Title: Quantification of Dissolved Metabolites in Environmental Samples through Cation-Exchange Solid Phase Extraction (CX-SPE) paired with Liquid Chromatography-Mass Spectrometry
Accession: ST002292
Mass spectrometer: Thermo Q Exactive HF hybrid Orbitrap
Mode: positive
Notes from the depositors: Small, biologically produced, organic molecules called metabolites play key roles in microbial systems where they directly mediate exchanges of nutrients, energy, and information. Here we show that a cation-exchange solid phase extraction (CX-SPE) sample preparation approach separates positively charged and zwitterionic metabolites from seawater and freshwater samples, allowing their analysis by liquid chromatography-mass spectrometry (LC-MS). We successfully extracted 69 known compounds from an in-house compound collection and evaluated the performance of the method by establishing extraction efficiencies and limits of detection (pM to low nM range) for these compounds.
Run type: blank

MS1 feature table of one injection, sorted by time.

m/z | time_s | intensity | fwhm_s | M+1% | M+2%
176.140 | 1113 | 1.7e4 | 272 | - | -
140.143 | 1113 | 1.4e4 | 21 | - | -
223.980 | 1114 | 1.9e4 | 56 | - | -
152.047 | 1114 | 1.6e4 | 33 | - | -
230.065 | 1114 | 1.4e4 | 38 | - | -
396.916 | 1115 | 1.3e4 | 5 | - | -
209.154 | 1115 | 1.3e4 | 30 | - | -
102.022 | 1118 | 1.4e4 | 38 | - | -
268.250 | 1118 | 1.5e4 | 138 | - | -
151.087 | 1119 | 1.7e4 | 117 | - | -
142.005 | 1119 | 1.5e4 | 13 | - | -
124.004 | 1119 | 1.3e4 | 17 | - | -
156.003 | 1119 | 1.3e4 | 41 | - | -
123.007 | 1121 | 1.3e4 | 42 | - | -
300.885 | 1122 | 1.5e4 | 19 | - | -
145.019 | 1123 | 3.3e4 | 295 | - | -
375.904 | 1123 | 2.7e4 | 256 | - | -
180.109 | 1125 | 1.7e4 | 356 | - | -
406.888 | 1126 | 1.6e4 | 170 | - | -
377.934 | 1126 | 1.5e4 | 11 | - | -
144.043 | 1127 | 7.7e4 | 387 | - | -
351.938 | 1127 | 7.2e4 | 382 | 17 | -
297.926 | 1128 | 1.3e4 | 47 | - | -
61.062 | 1129 | 4.7e4 | 566 | - | -
440.838 | 1129 | 1.5e4 | 10 | - | -
293.005 | 1129 | 1.5e4 | 103 | - | -
178.957 | 1129 | 1.4e4 | 19 | - | -
201.030 | 1129 | 1.3e4 | 58 | - | -
151.097 | 1130 | 1.6e4 | 99 | - | -
257.968 | 1133 | 6.9e4 | 401 | - | -
137.082 | 1133 | 1.4e4 | 46 | - | -
206.046 | 1133 | 1.4e4 | 19 | - | -
214.984 | 1134 | 1.4e4 | 52 | - | -
402.882 | 1135 | 1.5e4 | 74 | - | -
144.113 | 1136 | 1.3e4 | 26 | - | -
357.927 | 1137 | 1.3e4 | 43 | - | -
340.882 | 1138 | 1.8e4 | 67 | - | -
412.390 | 1138 | 1.3e4 | 45 | - | -
126.092 | 1140 | 1.4e4 | 17 | - | -
143.048 | 1141 | 3.7e4 | 9 | - | -
496.871 | 1141 | 2.0e4 | 192 | - | -
338.895 | 1141 | 1.5e4 | 37 | - | -
338.908 | 1141 | 1.4e4 | 185 | - | -
293.989 | 1141 | 1.4e4 | 15 | - | -
198.017 | 1141 | 1.3e4 | 44 | - | -
354.027 | 1142 | 1.4e4 | 36 | - | -
304.176 | 1142 | 1.3e4 | 97 | - | -
97.051 | 1145 | 1.9e4 | 18 | - | -
223.980 | 1145 | 1.7e4 | 43 | - | -
480.814 | 1145 | 1.4e4 | 17 | - | -
278.928 | 1145 | 1.3e4 | 19 | - | -
148.061 | 1146 | 3.6e4 | 46 | - | -
70.041 | 1146 | 1.4e4 | 25 | - | -
166.046 | 1147 | 2.8e4 | 268 | - | -
124.076 | 1147 | 1.8e4 | 221 | - | -
560.824 | 1148 | 1.5e4 | 48 | - | -
108.045 | 1148 | 1.5e4 | 17 | - | -
89.060 | 1148 | 1.3e4 | 42 | - | -
120.043 | 1148 | 1.3e4 | 4 | - | -
84.081 | 1149 | 1.3e4 | 20 | - | -
102.075 | 1151 | 1.3e4 | 29 | - | -
142.005 | 1152 | 1.4e4 | 29 | - | -
115.095 | 1152 | 1.3e4 | 99 | - | -
224.100 | 1153 | 1.4e4 | 26 | - | -
85.051 | 1155 | 1.3e4 | 24 | - | -
250.892 | 1156 | 2.0e4 | 208 | - | -
439.841 | 1157 | 1.3e4 | 49 | - | -
556.796 | 1158 | 1.4e4 | 6 | - | -
95.044 | 1159 | 1.8e4 | 227 | - | -
156.003 | 1160 | 1.5e4 | 29 | - | -
164.971 | 1160 | 1.4e4 | 7 | - | -
219.983 | 1161 | 6.9e4 | 370 | - | -
572.829 | 1161 | 2.5e4 | 309 | - | -
199.980 | 1161 | 1.8e4 | 339 | - | -
318.900 | 1161 | 1.5e4 | 33 | - | -
480.814 | 1161 | 1.5e4 | 15 | - | -
152.047 | 1161 | 1.4e4 | 29 | - | -
311.945 | 1162 | 3.8e4 | 385 | - | -
296.045 | 1165 | 1.6e4 | 17 | - | -
390.877 | 1166 | 1.5e4 | 19 | - | -
594.810 | 1166 | 1.5e4 | 8 | - | -
440.839 | 1166 | 1.4e4 | 13 | - | -
412.390 | 1171 | 1.6e4 | 43 | - | -
144.113 | 1171 | 1.6e4 | 9 | - | -
167.093 | 1171 | 1.3e4 | 54 | - | -
184.920 | 1173 | 1.3e4 | 9 | - | -
163.033 | 1175 | 1.7e4 | 67 | - | -
92.071 | 1175 | 1.5e4 | 87 | - | -
82.946 | 1176 | 1.3e4 | 18 | - | -
223.980 | 1177 | 2.0e4 | 73 | - | -
278.928 | 1177 | 1.4e4 | 12 | - | -
203.994 | 1178 | 1.8e4 | 208 | - | -
142.005 | 1178 | 1.6e4 | 35 | - | -
136.062 | 1178 | 1.3e4 | 19 | - | -
140.143 | 1178 | 1.3e4 | 57 | - | -
198.962 | 1178 | 1.3e4 | 19 | - | -
112.062 | 1179 | 7.6e4 | 19 | - | -
120.056 | 1179 | 3.8e4 | 16 | - | -
97.051 | 1179 | 2.3e4 | 18 | - | -
85.051 | 1179 | 2.1e4 | 16 | - | -
108.045 | 1179 | 1.8e4 | 32 | - | -
148.112 | 1179 | 1.7e4 | 37 | - | -
159.022 | 1179 | 1.4e4 | 12 | - | -
262.888 | 1179 | 1.3e4 | 16 | - | -
127.062 | 1180 | 1.5e4 | 58 | - | -
158.097 | 1181 | 1.3e4 | 5 | - | -
83.015 | 1182 | 1.5e4 | 69 | - | -
84.081 | 1184 | 1.5e4 | 23 | - | -
98.097 | 1185 | 1.5e4 | 221 | - | -
690.796 | 1186 | 1.7e4 | 98 | - | -
123.007 | 1186 | 1.4e4 | 79 | - | -
257.038 | 1186 | 1.4e4 | 31 | - | -
141.066 | 1186 | 1.3e4 | 10 | - | -
239.028 | 1187 | 5.5e4 | 363 | - | -
460.824 | 1187 | 1.8e4 | 217 | - | -
198.017 | 1187 | 1.4e4 | 30 | - | -
97.065 | 1187 | 1.4e4 | 74 | - | -
164.107 | 1187 | 1.4e4 | 14 | - | -
536.166 | 1187 | 1.3e4 | 46 | - | -
453.880 | 1188 | 2.1e4 | 139 | - | -
376.900 | 1188 | 2.0e4 | 161 | - | -
293.005 | 1188 | 1.4e4 | 21 | - | -
377.934 | 1188 | 1.4e4 | 8 | - | -
114.055 | 1190 | 1.4e4 | 42 | - | -
151.097 | 1191 | 1.5e4 | 51 | - | -
273.146 | 1191 | 1.4e4 | 36 | - | -
181.034 | 1192 | 8.6e4 | 234 | - | -
452.881 | 1192 | 7.2e4 | 385 | - | -
189.020 | 1192 | 2.2e4 | 303 | - | -
447.347 | 1192 | 1.8e4 | 108 | - | -
129.957 | 1192 | 1.8e4 | 204 | - | -
88.059 | 1192 | 1.4e4 | 46 | - | -
304.176 | 1192 | 1.3e4 | 27 | - | -
458.847 | 1192 | 1.3e4 | 19 | - | -
273.960 | 1193 | 5.3e4 | 330 | - | -
139.062 | 1193 | 1.4e4 | 73 | - | -
71.050 | 1193 | 1.3e4 | 34 | - | -
102.075 | 1195 | 1.4e4 | 10 | - | -
365.207 | 1195 | 1.3e4 | 34 | - | -
142.005 | 1196 | 1.5e4 | 5 | - | -
201.030 | 1196 | 1.4e4 | 86 | - | -
359.922 | 1198 | 2.0e4 | 184 | - | -
480.814 | 1198 | 1.3e4 | 20 | - | -
438.842 | 1198 | 5.5e4 | 255 | - | -
82.538 | 1198 | 2.0e4 | 217 | - | -
175.119 | 1198 | 2.0e4 | 30 | - | -
257.150 | 1198 | 1.7e4 | 101 | - | -
127.062 | 1198 | 1.4e4 | 14 | - | -
398.865 | 1198 | 1.3e4 | 8 | - | -
230.140 | 1200 | 1.4e4 | 17 | - | -
126.092 | 1202 | 1.4e4 | 36 | - | -
246.243 | 1202 | 1.4e4 | 12 | - | -
375.938 | 1203 | 9.5e4 | 385 | 15 | -
143.048 | 1204 | 4.6e4 | 48 | - | -
496.833 | 1204 | 1.5e4 | 11 | - | -
149.060 | 1204 | 1.3e4 | 29 | - | -
115.095 | 1205 | 1.4e4 | 66 | - | -
492.324 | 1205 | 1.3e4 | 11 | - | -
142.098 | 1206 | 1.3e4 | 57 | - | -
378.901 | 1207 | 5.8e4 | 385 | - | -
274.911 | 1207 | 5.8e4 | 219 | - | -
393.948 | 1207 | 2.2e4 | 68 | - | -
458.025 | 1207 | 1.6e4 | 15 | - | -
122.060 | 1207 | 1.6e4 | 75 | - | -
245.079 | 1212 | 1.4e4 | 38 | - | -
274.944 | 1214 | 6.2e4 | 296 | - | -
275.978 | 1214 | 2.1e4 | 12 | - | -
528.830 | 1214 | 1.7e4 | 74 | - | -
297.926 | 1214 | 1.5e4 | 39 | - | -
142.005 | 1214 | 1.4e4 | 34 | - | -
194.998 | 1214 | 1.3e4 | 49 | - | -
180.003 | 1215 | 6.5e4 | 315 | - | -
139.988 | 1215 | 4.2e4 | 137 | - | -
432.862 | 1215 | 2.0e4 | 166 | - | -
340.916 | 1216 | 3.0e4 | 269 | - | -
214.984 | 1216 | 1.3e4 | 42 | - | -
233.968 | 1217 | 6.8e4 | 401 | - | -
158.986 | 1217 | 1.4e4 | 47 | - | -
141.984 | 1218 | 1.7e4 | 63 | - | -
180.982 | 1218 | 1.6e4 | 38 | - | -
278.928 | 1218 | 1.4e4 | 22 | - | -
107.061 | 1219 | 2.4e4 | 27 | - | -
137.071 | 1219 | 1.4e4 | 38 | - | -
112.062 | 1220 | 6.4e4 | 19 | - | -
70.041 | 1220 | 2.3e4 | 17 | - | -
108.045 | 1220 | 1.9e4 | 29 | - | -
106.066 | 1220 | 1.7e4 | 8 | - | -
97.051 | 1220 | 1.6e4 | 22 | - | -
159.022 | 1220 | 1.4e4 | 8 | - | -
150.066 | 1220 | 1.4e4 | 12 | - | -
134.097 | 1220 | 1.4e4 | 7 | - | -
144.081 | 1221 | 1.9e4 | 8 | - | -
230.917 | 1221 | 1.7e4 | 92 | - | -
198.149 | 1222 | 1.8e4 | 206 | - | -
115.964 | 1224 | 2.3e4 | 71 | - | -
257.038 | 1224 | 1.4e4 | 13 | - | -
156.991 | 1225 | 3.5e4 | 76 | - | -
193.002 | 1225 | 3.3e4 | 72 | - | -
178.986 | 1225 | 3.0e4 | 113 | - | -
136.062 | 1226 | 1.3e4 | 36 | - | -
209.013 | 1226 | 1.3e4 | 27 | - | -
164.971 | 1228 | 1.6e4 | 41 | - | -
208.935 | 1228 | 1.6e4 | 64 | - | -
102.075 | 1228 | 1.4e4 | 24 | - | -
144.037 | 1232 | 1.7e4 | 334 | - | -
184.920 | 1232 | 1.5e4 | 13 | - | -
354.099 | 1233 | 3.0e4 | 41 | - | -
278.903 | 1233 | 1.5e4 | 16 | - | -
262.888 | 1233 | 1.3e4 | 53 | - | -
310.877 | 1234 | 2.1e4 | 119 | - | -
140.143 | 1234 | 1.3e4 | 78 | - | -
86.097 | 1234 | 1.3e4 | 15 | - | -
142.005 | 1235 | 1.9e4 | 17 | - | -
284.921 | 1236 | 1.5e4 | 93 | - | -
151.097 | 1236 | 1.5e4 | 8 | - | -
298.960 | 1236 | 1.4e4 | 12 | - | -
322.906 | 1237 | 1.6e4 | 18 | - | -
74.080 | 1237 | 1.3e4 | 5 | - | -
223.980 | 1237 | 1.8e4 | 35 | - | -
285.229 | 1237 | 1.8e4 | 314 | - | -
124.004 | 1237 | 1.5e4 | 145 | - | -
83.015 | 1237 | 1.4e4 | 24 | - | -
218.949 | 1238 | 6.8e4 | 292 | - | -
300.923 | 1238 | 2.7e4 | 289 | - | -
538.840 | 1238 | 2.1e4 | 145 | - | -
458.025 | 1238 | 1.6e4 | 50 | - | -
338.895 | 1238 | 1.5e4 | 31 | - | -
556.796 | 1238 | 1.4e4 | 11 | - | -
297.926 | 1238 | 1.4e4 | 53 | - | -
94.046 | 1239 | 8.9e4 | 455 | - | -
554.816 | 1239 | 1.8e4 | 291 | - | -
257.038 | 1239 | 1.4e4 | 53 | - | -
186.912 | 1239 | 1.4e4 | 20 | - | -
315.971 | 1240 | 3.2e4 | 134 | - | -
293.989 | 1240 | 1.4e4 | 49 | - | -
160.016 | 1242 | 2.8e4 | 212 | - | -
200.951 | 1244 | 1.9e4 | 174 | - | -
143.048 | 1245 | 4.1e4 | 13 | - | -
180.964 | 1245 | 3.8e4 | 263 | - | -
163.033 | 1247 | 1.6e4 | 56 | - | -
102.022 | 1248 | 1.7e4 | 117 | - | -
123.007 | 1249 | 1.3e4 | 71 | - | -
155.990 | 1250 | 3.7e4 | 392 | - | -
300.898 | 1250 | 2.0e4 | 91 | - | -
402.882 | 1250 | 1.6e4 | 20 | - | -
196.967 | 1251 | 3.4e4 | 275 | - | -
352.921 | 1251 | 2.9e4 | 296 | - | -
440.876 | 1251 | 2.7e4 | 192 | - | -
298.960 | 1251 | 1.3e4 | 43 | - | -
418.893 | 1252 | 5.4e4 | 271 | 20 | -
362.898 | 1252 | 4.1e4 | 278 | - | -
102.034 | 1252 | 1.5e4 | 48 | - | -
390.877 | 1252 | 1.4e4 | 28 | - | -
400.857 | 1253 | 2.6e4 | 185 | - | -
202.180 | 1254 | 2.0e4 | 312 | - | -
137.984 | 1254 | 1.9e4 | 203 | - | -
159.062 | 1255 | 2.2e4 | 134 | - | -
94.546 | 1255 | 1.6e4 | 14 | - | -
440.838 | 1255 | 1.5e4 | 32 | - | -
474.268 | 1255 | 1.4e4 | 26 | - | -
149.060 | 1255 | 1.3e4 | 14 | - | -
439.841 | 1256 | 1.5e4 | 57 | - | -
343.296 | 1256 | 1.4e4 | 21 | - | -
494.849 | 1256 | 1.4e4 | 25 | - | -
452.322 | 1256 | 1.3e4 | 27 | - | -
536.864 | 1257 | 2.4e4 | 151 | - | -
167.107 | 1257 | 1.4e4 | 15 | - | -
104.107 | 1257 | 1.3e4 | 39 | - | -
656.809 | 1257 | 1.3e4 | 9 | - | -
247.983 | 1258 | 1.3e4 | 25 | - | -
278.903 | 1258 | 1.3e4 | 24 | - | -
156.003 | 1258 | 1.3e4 | 22 | - | -
226.937 | 1259 | 4.6e4 | 173 | - | -
690.796 | 1259 | 1.6e4 | 78 | - | -
230.140 | 1260 | 1.3e4 | 19 | - | -
524.858 | 1262 | 1.8e4 | 44 | - | -
165.067 | 1264 | 6.2e4 | 384 | - | -
162.054 | 1264 | 3.4e4 | 289 | - | -
142.098 | 1264 | 1.3e4 | 25 | - | -
145.076 | 1265 | 5.3e4 | 204 | - | -
95.044 | 1265 | 2.0e4 | 29 | - | -
122.060 | 1265 | 1.4e4 | 59 | - | -
92.071 | 1265 | 1.3e4 | 35 | - | -
84.081 | 1266 | 1.4e4 | 26 | - | -
164.107 | 1266 | 1.3e4 | 60 | - | -
365.207 | 1267 | 1.4e4 | 33 | - | -
108.045 | 1268 | 2.1e4 | 23 | - | -
173.017 | 1268 | 1.8e4 | 273 | - | -
522.824 | 1268 | 1.7e4 | 174 | - | -
198.962 | 1268 | 1.4e4 | 40 | - | -
96.024 | 1269 | 2.5e4 | 193 | - | -
544.806 | 1269 | 1.8e4 | 173 | - | -
268.893 | 1269 | 1.6e4 | 48 | - | -
437.899 | 1269 | 1.6e4 | 133 | - | -
144.081 | 1269 | 1.5e4 | 20 | - | -
278.928 | 1269 | 1.4e4 | 53 | - | -
102.034 | 1269 | 1.4e4 | 15 | - | -
560.824 | 1269 | 1.4e4 | 20 | - | -
150.091 | 1269 | 1.3e4 | 9 | - | -
82.014 | 1270 | 8.1e4 | 367 | - | -
216.012 | 1270 | 5.9e4 | 315 | - | -
188.942 | 1270 | 1.9e4 | 189 | - | -
113.046 | 1270 | 1.6e4 | 164 | - | -
86.072 | 1270 | 1.3e4 | 17 | - | -
378.875 | 1271 | 4.3e4 | 182 | - | -
422.865 | 1271 | 4.3e4 | 315 | - | -
142.052 | 1271 | 3.4e4 | 261 | - | -
346.982 | 1271 | 2.6e4 | 209 | - | -
444.847 | 1271 | 2.1e4 | 52 | - | -
458.847 | 1271 | 1.8e4 | 30 | - | -
416.872 | 1271 | 1.4e4 | 47 | - | -
293.005 | 1272 | 1.7e4 | 91 | - | -
78.014 | 1272 | 1.7e4 | 252 | - | -
184.075 | 1272 | 1.5e4 | 78 | - | -
184.920 | 1272 | 1.3e4 | 46 | - | -
298.922 | 1273 | 1.5e4 | 80 | - | -
186.912 | 1273 | 1.4e4 | 17 | - | -
273.146 | 1274 | 1.4e4 | 22 | - | -
163.029 | 1276 | 2.7e4 | 246 | - | -
162.929 | 1276 | 2.2e4 | 140 | - | -
141.102 | 1278 | 1.7e4 | 15 | - | -
95.044 | 1279 | 1.6e4 | 15 | - | -
176.140 | 1279 | 1.3e4 | 20 | - | -
166.065 | 1280 | 8.3e4 | 416 | - | -
140.972 | 1280 | 8.1e4 | 316 | - | -
182.078 | 1280 | 7.8e4 | 226 | - | -
120.973 | 1280 | 6.0e4 | 290 | - | -
215.028 | 1280 | 3.1e4 | 173 | - | -
340.882 | 1280 | 1.9e4 | 109 | - | -
318.900 | 1280 | 1.7e4 | 80 | - | -
187.945 | 1280 | 1.6e4 | 103 | - | -
223.980 | 1280 | 1.5e4 | 7 | - | -
376.938 | 1280 | 1.5e4 | 74 | - | -
292.908 | 1281 | 3.0e4 | 115 | - | -
293.989 | 1281 | 1.6e4 | 38 | - | -
173.071 | 1281 | 1.5e4 | 29 | - | -
262.888 | 1281 | 1.4e4 | 12 | - | -
494.849 | 1281 | 1.4e4 | 8 | - | -
84.012 | 1282 | 1.8e4 | 256 | - | -
83.015 | 1283 | 1.4e4 | 21 | - | -
118.035 | 1284 | 1.8e4 | 120 | - | -
180.045 | 1285 | 5.8e4 | 221 | - | -
138.034 | 1285 | 5.5e4 | 200 | - | -
96.958 | 1285 | 2.3e4 | 165 | - | -
143.048 | 1286 | 4.0e4 | 41 | - | -
237.994 | 1286 | 3.1e4 | 181 | - | -
360.865 | 1286 | 2.1e4 | 33 | - | -
151.035 | 1287 | 2.3e4 | 217 | - | -
251.991 | 1287 | 1.9e4 | 97 | - | -
101.026 | 1287 | 1.8e4 | 89 | - | -
100.025 | 1288 | 9.1e4 | 281 | - | -
122.007 | 1288 | 8.4e4 | 379 | - | -
313.144 | 1288 | 1.4e4 | 22 | - | -
121.966 | 1289 | 1.9e4 | 115 | - | -
240.931 | 1289 | 1.6e4 | 18 | - | -
156.003 | 1289 | 1.3e4 | 7 | - | -
202.922 | 1290 | 2.9e4 | 89 | - | -
296.045 | 1290 | 2.3e4 | 30 | - | -
178.986 | 1290 | 1.6e4 | 16 | - | -
123.092 | 1292 | 9.3e4 | 4 | - | -
195.123 | 1292 | 5.3e4 | 6 | - | -
